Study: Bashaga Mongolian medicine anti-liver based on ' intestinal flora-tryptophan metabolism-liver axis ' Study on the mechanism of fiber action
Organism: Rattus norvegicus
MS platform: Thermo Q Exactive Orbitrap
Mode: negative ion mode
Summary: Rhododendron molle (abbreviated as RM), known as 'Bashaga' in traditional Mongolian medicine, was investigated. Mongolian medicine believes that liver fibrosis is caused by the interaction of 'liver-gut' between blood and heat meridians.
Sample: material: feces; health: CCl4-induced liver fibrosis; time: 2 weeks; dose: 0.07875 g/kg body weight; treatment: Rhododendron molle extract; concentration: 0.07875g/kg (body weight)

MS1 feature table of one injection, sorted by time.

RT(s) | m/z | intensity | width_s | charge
243 | 456.2715 | 6.7e5 | 9 | -
243 | 227.0920 | 6.6e5 | 6 | -
246 | 421.2595 | 1.8e6 | 17 | 1
246 | 387.2389 | 9.8e5 | 24 | 1
246 | 485.2212 | 8.0e5 | 13 | 1
246 | 467.2648 | 7.7e5 | 22 | 1
246 | 367.2123 | 6.7e5 | 52 | 1
246 | 479.3014 | 6.2e5 | 32 | 1
248 | 359.2704 | 1.4e6 | 9 | 1
248 | 363.1450 | 1.2e6 | 9 | 1
248 | 481.3171 | 1.1e6 | 28 | 1
248 | 673.2909 | 8.8e5 | 9 | 1
248 | 427.3174 | 8.2e5 | 6 | -
250 | 201.1125 | 8.2e6 | 9 | 1
250 | 363.2177 | 3.9e6 | 11 | 1
250 | 365.2332 | 3.6e6 | 9 | 1
250 | 365.1968 | 1.2e6 | 11 | 1
250 | 567.2631 | 1.2e6 | 11 | 1
250 | 551.2682 | 9.7e5 | 9 | 1
250 | 555.2992 | 6.2e5 | 11 | 1
250 | 583.2944 | 5.8e5 | 15 | -
250 | 607.3136 | 5.5e5 | 11 | 1
252 | 503.3378 | 1.2e6 | 11 | 1
252 | 281.1394 | 6.1e5 | 11 | -
256 | 423.2753 | 7.2e6 | 11 | 1
256 | 469.2805 | 3.2e6 | 11 | 1
256 | 403.2701 | 2.0e6 | 11 | 1
259 | 345.2282 | 7.1e6 | 11 | 1
259 | 511.3275 | 1.0e6 | 32 | 1
259 | 535.3277 | 9.2e5 | 19 | 1
259 | 349.2020 | 7.4e5 | 11 | 1
259 | 514.2842 | 5.9e5 | 6 | 1
261 | 285.1132 | 4.1e6 | 9 | 1
261 | 391.1796 | 1.1e6 | 15 | -
261 | 137.0233 | 8.0e5 | 11 | -
263 | 409.1901 | 2.7e6 | 26 | 1
263 | 305.1870 | 1.2e6 | 9 | -
263 | 473.3270 | 6.8e5 | 11 | -
267 | 331.2489 | 4.4e6 | 9 | 1
267 | 170.8322 | 3.0e6 | 155 | -
267 | 503.3379 | 2.0e6 | 9 | 1
267 | 168.8352 | 2.0e6 | 155 | -
267 | 172.8291 | 1.6e6 | 153 | 1
267 | 197.8514 | 1.5e6 | 35 | 1
267 | 197.8072 | 1.5e6 | 24 | -
267 | 195.8544 | 1.2e6 | 37 | -
267 | 199.8042 | 7.3e5 | 22 | -
269 | 407.1745 | 2.2e6 | 13 | 1
269 | 367.2488 | 1.4e6 | 9 | 1
269 | 215.1283 | 1.1e6 | 9 | -
272 | 489.3227 | 2.9e6 | 13 | 1
272 | 189.8572 | 1.1e6 | 26 | -
272 | 214.8794 | 1.0e6 | 26 | -
274 | 365.2331 | 4.0e6 | 11 | 1
274 | 329.2332 | 2.0e6 | 13 | 1
274 | 357.0616 | 5.9e5 | 9 | -
276 | 393.1953 | 8.1e6 | 11 | 1
276 | 581.2785 | 3.2e6 | 13 | 1
276 | 553.2840 | 2.9e6 | 19 | 1
276 | 301.2019 | 2.9e6 | 9 | 1
276 | 569.3151 | 2.7e6 | 9 | 1
276 | 401.0877 | 2.6e6 | 11 | 1
276 | 227.1284 | 8.8e5 | 11 | -
276 | 567.2633 | 6.5e5 | 13 | 1
278 | 453.2857 | 7.0e7 | 9 | 1
278 | 407.2800 | 5.0e7 | 9 | 1
278 | 815.5668 | 2.3e7 | 9 | 1
278 | 465.3218 | 3.7e6 | 11 | 1
278 | 475.2676 | 3.5e6 | 9 | 1
278 | 837.5482 | 2.4e6 | 9 | 1
278 | 517.3168 | 2.2e6 | 11 | 1
278 | 443.2568 | 1.4e6 | 9 | 1
278 | 357.1342 | 1.0e6 | 9 | -
278 | 895.5922 | 9.1e5 | 9 | 1
278 | 390.1193 | 8.9e5 | 6 | -
278 | 420.1300 | 8.9e5 | 6 | -
278 | 375.1817 | 8.7e5 | 9 | -
278 | 421.1870 | 8.0e5 | 9 | -
278 | 553.2107 | 7.9e5 | 13 | 1
278 | 327.1236 | 7.8e5 | 9 | -
278 | 537.2367 | 7.4e5 | 13 | 1
278 | 323.1861 | 7.0e5 | 11 | 1
278 | 373.1689 | 7.0e5 | 15 | -
278 | 813.5512 | 6.8e5 | 9 | 1
278 | 415.1784 | 6.6e5 | 11 | 1
278 | 126.9038 | 6.5e5 | 11 | -
278 | 492.2589 | 5.5e5 | 9 | 1
280 | 487.3064 | 8.6e6 | 13 | 1
280 | 363.2177 | 7.5e6 | 9 | 1
280 | 501.3221 | 4.3e6 | 11 | 1
280 | 297.1131 | 4.2e6 | 9 | 1
280 | 360.1089 | 4.0e6 | 9 | 1
280 | 881.6138 | 1.0e6 | 9 | 1
280 | 132.8667 | 7.9e5 | 80 | -
282 | 473.3270 | 3.5e6 | 13 | 1
282 | 503.3014 | 2.4e6 | 11 | 1
282 | 565.2474 | 1.2e6 | 11 | 1
282 | 406.2680 | 6.5e5 | 39 | -
284 | 500.2975 | 8.8e5 | 11 | 1
287 | 291.1238 | 2.6e6 | 9 | 1
287 | 567.2992 | 2.2e6 | 13 | 1
287 | 287.2228 | 1.6e6 | 9 | 1
289 | 229.1441 | 1.8e7 | 9 | 1
289 | 503.3378 | 6.7e6 | 9 | 1
289 | 671.2753 | 1.9e6 | 11 | 1
289 | 225.1491 | 1.8e6 | 11 | 1
289 | 143.8640 | 1.2e6 | 26 | -
289 | 251.1262 | 8.3e5 | 9 | -
289 | 349.2019 | 5.8e5 | 15 | -
289 | 675.3063 | 5.7e5 | 15 | 1
291 | 331.2489 | 4.7e6 | 15 | 1
291 | 526.3206 | 1.3e6 | 11 | 1
293 | 489.3222 | 3.4e6 | 11 | 1
295 | 453.2856 | 2.4e7 | 11 | 1
295 | 375.1845 | 2.8e6 | 9 | 1
295 | 815.5669 | 2.3e6 | 9 | 1
295 | 485.2906 | 1.6e6 | 11 | 1
295 | 475.2676 | 1.5e6 | 11 | 1
295 | 409.1722 | 6.6e5 | 11 | -
295 | 553.2106 | 6.0e5 | 11 | 1
297 | 407.2800 | 1.4e7 | 11 | 1
297 | 471.3113 | 1.0e7 | 9 | 1
297 | 517.3170 | 9.1e5 | 11 | 1
300 | 405.2644 | 3.3e6 | 13 | 1
300 | 451.2700 | 1.9e6 | 11 | 1
300 | 327.2175 | 1.4e6 | 11 | 1
300 | 521.3483 | 8.7e5 | 11 | 1
300 | 387.2864 | 7.8e5 | 9 | -
302 | 539.3039 | 8.1e5 | 30 | 1
304 | 122.8929 | 8.8e5 | 45 | -
304 | 285.2070 | 8.5e5 | 11 | -
306 | 420.2292 | 5.5e5 | 9 | 1
308 | 343.0722 | 4.7e6 | 9 | 1
308 | 551.2683 | 3.0e6 | 11 | 1
308 | 485.3272 | 7.6e5 | 11 | 1
308 | 471.2762 | 6.9e5 | 11 | 1
311 | 421.2595 | 3.3e6 | 11 | 1
311 | 579.2630 | 1.6e6 | 11 | 1
311 | 313.2384 | 1.3e6 | 11 | 1
311 | 267.1601 | 1.1e6 | 9 | 1
311 | 499.3065 | 8.0e5 | 11 | 1
313 | 377.2002 | 1.0e6 | 13 | 1
313 | 504.3418 | 7.9e5 | 17 | 1
313 | 553.3197 | 5.8e5 | 43 | 1
315 | 473.3271 | 1.0e7 | 11 | 1
315 | 484.3027 | 6.2e6 | 11 | 1
315 | 214.8793 | 2.1e6 | 32 | -
315 | 467.3126 | 1.4e6 | 6 | 1
315 | 241.8986 | 9.9e5 | 26 | -
315 | 387.2540 | 9.2e5 | 11 | 1
315 | 421.3071 | 8.8e5 | 11 | 1
315 | 433.2591 | 6.7e5 | 11 | 1
315 | 457.2830 | 6.1e5 | 11 | -
317 | 221.0813 | 1.9e6 | 11 | 1
317 | 168.8861 | 9.3e5 | 45 | -
317 | 521.3482 | 8.3e5 | 9 | 1
317 | 216.8763 | 6.9e5 | 41 | -
319 | 141.8669 | 2.1e6 | 24 | -
319 | 593.3341 | 1.6e6 | 9 | 1
319 | 487.3066 | 1.6e6 | 11 | 1
319 | 143.8640 | 1.5e6 | 24 | 1
319 | 389.2697 | 7.8e5 | 11 | 1
319 | 535.2371 | 6.1e5 | 9 | 1
321 | 487.3427 | 1.7e7 | 11 | 1
321 | 501.3221 | 6.9e6 | 11 | 1
321 | 515.3011 | 3.5e6 | 9 | 1
321 | 207.1019 | 6.8e5 | 11 | -
321 | 555.3304 | 6.5e5 | 11 | 1
323 | 329.2332 | 2.4e6 | 17 | 1
326 | 399.1841 | 5.5e5 | 11 | 1
328 | 451.2700 | 3.6e6 | 13 | 1
328 | 293.1761 | 1.2e6 | 11 | 1
330 | 146.9648 | 4.4e6 | 19 | -
330 | 193.0861 | 1.4e6 | 9 | 1
330 | 377.2003 | 8.9e5 | 19 | 1
330 | 465.3218 | 7.7e5 | 17 | 1
330 | 565.2836 | 6.9e5 | 24 | 1
332 | 174.9551 | 1.5e6 | 196 | -
332 | 596.3230 | 1.1e6 | 23 | 1
332 | 485.2906 | 7.2e5 | 19 | 1
332 | 463.3065 | 5.8e5 | 28 | 1
334 | 498.2819 | 1.2e6 | 9 | 1
336 | 567.2992 | 1.3e6 | 13 | 1
338 | 391.2852 | 8.0e7 | 11 | 1
338 | 783.5769 | 4.2e7 | 11 | 1
338 | 459.2727 | 6.3e6 | 11 | 1
338 | 539.3045 | 5.8e6 | 8 | 1
338 | 805.5590 | 1.5e6 | 11 | 1
338 | 521.2427 | 1.4e6 | 11 | 1
338 | 867.5293 | 1.3e6 | 8 | 1
338 | 499.3063 | 1.2e6 | 13 | 1
338 | 553.3202 | 1.1e6 | 21 | 1
338 | 551.3040 | 1.1e6 | 11 | 1
338 | 495.3092 | 1.1e6 | 11 | 1
338 | 475.2465 | 8.6e5 | 15 | 1
338 | 437.2591 | 7.6e5 | 8 | -
338 | 926.4833 | 7.6e5 | 11 | 1
338 | 410.2311 | 7.1e5 | 15 | 1
338 | 409.2961 | 6.3e5 | 8 | -
338 | 495.3325 | 6.1e5 | 15 | 1
